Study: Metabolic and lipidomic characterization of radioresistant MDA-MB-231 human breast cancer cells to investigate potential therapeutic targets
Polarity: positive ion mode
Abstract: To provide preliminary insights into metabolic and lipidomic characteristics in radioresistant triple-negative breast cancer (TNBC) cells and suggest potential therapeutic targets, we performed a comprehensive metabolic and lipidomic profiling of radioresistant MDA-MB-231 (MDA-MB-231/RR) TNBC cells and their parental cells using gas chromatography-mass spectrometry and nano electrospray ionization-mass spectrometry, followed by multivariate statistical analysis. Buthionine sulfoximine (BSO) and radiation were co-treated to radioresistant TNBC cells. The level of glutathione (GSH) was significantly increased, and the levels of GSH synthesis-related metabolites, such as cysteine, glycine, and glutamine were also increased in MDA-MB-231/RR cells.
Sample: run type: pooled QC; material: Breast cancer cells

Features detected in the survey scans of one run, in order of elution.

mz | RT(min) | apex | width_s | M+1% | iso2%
843.7 | 0.93 | 2.1e4 | 4 | - | -
777.5 | 0.93 | 2.0e4 | 3 | - | -
820.9 | 0.93 | 1.9e4 | 0 | - | -
791.1 | 0.93 | 1.9e4 | 2 | - | -
719.3 | 0.93 | 1.9e4 | 2 | - | -
721.3 | 0.93 | 2.5e4 | 5 | - | -
824.8 | 0.93 | 2.3e4 | 15 | - | -
1168.7 | 0.93 | 2.3e4 | 5 | - | -
508.6 | 0.93 | 2.8e4 | 6 | 48 | -
564.2 | 0.93 | 2.5e4 | 5 | - | -
686.0 | 0.93 | 2.4e4 | 6 | - | -
796.2 | 0.93 | 2.2e4 | 1 | - | -
1037.4 | 0.93 | 2.2e4 | 7 | - | -
809.7 | 0.93 | 2.0e4 | 2 | - | -
1009.0 | 0.93 | 3.7e4 | 4 | - | -
782.5 | 0.93 | 2.5e4 | 4 | - | -
522.5 | 0.93 | 2.3e4 | 10 | - | -
1008.3 | 0.93 | 1.9e4 | 1 | - | -
757.7 | 0.93 | 2.0e4 | 5 | - | -
642.9 | 0.93 | 1.8e4 | 4 | - | -
718.4 | 0.94 | 2.8e4 | 5 | 73 | -
632.8 | 0.94 | 2.1e4 | 5 | - | -
838.1 | 0.94 | 1.8e4 | 4 | - | -
895.4 | 0.94 | 3.0e4 | 5 | - | -
768.5 | 0.94 | 2.8e4 | 2 | - | -
592.6 | 0.94 | 2.8e4 | 3 | - | -
772.5 | 0.94 | 2.3e4 | 9 | - | -
794.5 | 0.94 | 2.3e4 | 6 | - | -
685.1 | 0.94 | 2.3e4 | 6 | - | -
1018.9 | 0.94 | 2.2e4 | 2 | - | -
598.9 | 0.94 | 2.1e4 | 5 | - | -
984.6 | 0.94 | 2.0e4 | 3 | - | -
705.3 | 0.94 | 2.0e4 | 10 | - | -
1033.8 | 0.94 | 2.0e4 | 2 | - | -
640.7 | 0.94 | 2.0e4 | 12 | - | -
799.9 | 0.94 | 3.2e4 | 3 | - | -
706.4 | 0.94 | 2.5e4 | 5 | - | -
596.0 | 0.94 | 2.4e4 | 7 | - | -
776.2 | 0.94 | 2.2e4 | 7 | - | -
626.3 | 0.94 | 2.1e4 | 4 | - | -
